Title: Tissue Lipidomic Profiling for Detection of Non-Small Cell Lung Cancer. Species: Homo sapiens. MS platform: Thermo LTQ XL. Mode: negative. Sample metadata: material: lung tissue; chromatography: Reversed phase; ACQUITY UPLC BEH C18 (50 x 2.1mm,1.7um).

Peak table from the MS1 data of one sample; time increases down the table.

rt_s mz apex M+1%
13 158.977 5.3e4 -
20 122.035 2.1e5 -
22 426.126 1.5e5 -
28 256.040 9.1e5 -
28 145.040 7.3e5 -
28 303.099 6.9e5 -
28 180.066 6.4e5 -
28 323.125 6.2e5 -
28 297.111 6.1e5 -
28 275.089 6.0e5 -
28 286.060 5.9e5 -
28 701.193 5.8e5 -
28 129.017 3.4e5 -
28 290.071 3.3e5 -
29 271.004 9.2e5 -
29 395.184 8.8e5 -
29 131.045 7.7e5 -
29 196.010 7.5e5 -
29 130.050 6.1e5 -
29 276.183 6.1e5 -
29 227.140 5.9e5 -
29 129.045 5.9e5 -
29 299.919 5.5e5 -
29 209.066 5.4e5 -
29 213.049 5.1e5 -
29 200.056 4.2e5 -
29 207.041 3.9e5 -
30 182.045 7.6e5 -
30 513.174 7.3e5 -
30 161.993 7.1e5 -
30 453.113 6.5e5 -
30 211.970 6.0e5 -
30 197.939 6.0e5 -
30 227.983 5.9e5 -
30 237.070 5.8e5 -
30 175.024 5.7e5 -
30 167.045 5.4e5 -
30 119.034 4.9e5 -
30 191.045 3.7e5 -
30 317.125 3.7e5 -
30 237.051 2.8e5 -
31 236.021 9.1e5 -
31 271.076 8.5e5 -
31 262.070 7.6e5 -
31 170.056 7.5e5 -
31 508.268 7.4e5 -
31 293.114 7.0e5 -
31 289.068 6.7e5 -
31 238.931 5.9e5 -
31 345.121 5.8e5 -
31 221.999 4.5e5 -
33 104.034 9.1e5 -
33 150.041 8.9e5 -
33 383.137 8.8e5 -
33 316.130 8.6e5 -
33 242.176 7.0e5 -
33 374.097 6.9e5 -
33 251.989 6.8e5 -
33 104.952 6.3e5 -
33 172.022 5.7e5 -
33 277.119 4.8e5 -
35 567.246 9.1e5 -
35 128.958 8.8e5 -
35 109.039 8.8e5 -
35 223.108 7.5e5 -
35 311.115 7.4e5 -
35 618.270 6.4e5 -
35 401.149 5.5e5 -
35 221.056 5.2e5 -
35 220.098 4.9e5 -
35 372.157 4.7e5 -
35 136.039 4.3e5 -
35 324.120 4.1e5 -
37 575.309 9.2e5 -
37 385.188 9.1e5 -
37 404.183 9.1e5 -
37 432.214 9.0e5 -
37 472.209 8.8e5 -
37 544.226 8.5e5 -
37 247.109 8.4e5 -
37 344.126 8.4e5 -
37 406.198 8.3e5 -
37 423.178 8.3e5 -
37 270.098 8.0e5 -
37 520.193 7.9e5 -
37 503.177 7.8e5 -
37 163.039 7.7e5 -
37 231.114 7.7e5 -
37 168.042 7.3e5 -
37 117.054 6.8e5 -
37 110.984 6.4e5 -
37 171.035 6.4e5 -
37 167.070 5.5e5 -
37 440.159 5.4e5 -
37 251.104 5.2e5 -
37 263.104 5.0e5 -
37 298.093 4.8e5 -
37 295.130 4.7e5 -
37 108.008 4.6e5 -
37 121.028 4.6e5 -
37 214.033 4.4e5 -
39 140.088 9.1e5 -
39 321.109 9.0e5 -
39 882.416 8.8e5 -
39 673.273 8.1e5 -
39 337.214 8.1e5 -
39 250.108 7.1e5 -
39 471.062 6.9e5 -
39 442.198 6.9e5 -
39 259.109 6.7e5 -
39 474.225 6.2e5 -
39 534.209 5.8e5 -
39 270.135 5.1e5 -
39 219.077 4.8e5 -
41 549.282 9.2e5 -
41 396.203 8.4e5 -
41 232.097 7.3e5 -
41 407.183 6.9e5 -
41 331.166 6.7e5 -
41 236.092 6.6e5 -
41 687.288 6.3e5 -
41 210.113 5.5e5 -
41 855.413 5.0e5 -
41 389.172 4.8e5 -
42 516.273 9.2e5 -
42 138.055 8.7e5 -
42 560.223 8.4e5 -
42 568.316 7.6e5 -
42 576.293 7.5e5 -
42 360.193 6.3e5 -
42 307.166 6.3e5 -
42 268.119 4.6e5 -
42 540.273 4.6e5 -
43 418.235 8.9e5 -
43 729.373 8.8e5 -
43 430.199 8.5e5 -
43 486.225 7.6e5 -
43 529.267 7.3e5 -
43 335.223 7.3e5 -
43 266.103 7.1e5 -
43 773.325 7.0e5 -
43 726.339 6.6e5 -
43 797.323 6.5e5 -
43 296.187 6.3e5 -
43 695.306 5.8e5 -
43 632.256 4.4e5 -
43 391.152 3.9e5 -
44 808.340 8.4e5 58
44 320.187 7.8e5 -
44 761.318 7.5e5 60
44 325.141 7.2e5 -
44 656.259 6.6e5 -
44 652.337 6.3e5 -
44 222.113 6.1e5 -
44 279.171 5.9e5 -
44 152.034 4.0e5 -
46 606.267 9.1e5 -
46 364.213 9.0e5 -
46 206.082 8.9e5 -
46 390.229 8.9e5 -
46 140.277 8.2e5 -
46 634.263 7.8e5 -
46 107.024 7.6e5 -
46 112.982 7.4e5 -
46 322.166 7.4e5 -
46 471.190 7.2e5 -
46 233.154 6.6e5 -
46 218.118 6.0e5 -
46 143.070 6.0e5 -
46 446.230 5.9e5 -
46 615.255 5.9e5 -
46 421.227 5.9e5 -
46 555.272 5.5e5 -
46 389.281 4.4e5 -
46 338.197 4.1e5 -
46 696.361 3.6e5 -
47 334.203 8.9e5 -
47 441.253 6.5e5 -
47 785.326 5.7e5 -
47 539.236 5.6e5 -
47 518.251 4.9e5 -
47 158.081 4.8e5 -
47 113.988 3.7e5 -
47 540.237 3.6e5 -
49 311.161 8.1e5 -
49 792.353 8.0e5 -
49 249.149 6.2e5 -
49 464.240 5.9e5 -
49 769.329 5.4e5 -
49 827.335 5.1e5 -
49 134.864 4.9e5 -
49 485.282 4.7e5 -
49 118.050 4.6e5 -
49 556.302 4.5e5 -
49 377.086 4.2e5 -
49 338.086 4.0e5 -
49 346.201 3.7e5 -
49 450.287 3.2e5 -
51 568.266 8.4e5 -
51 621.305 7.8e5 -
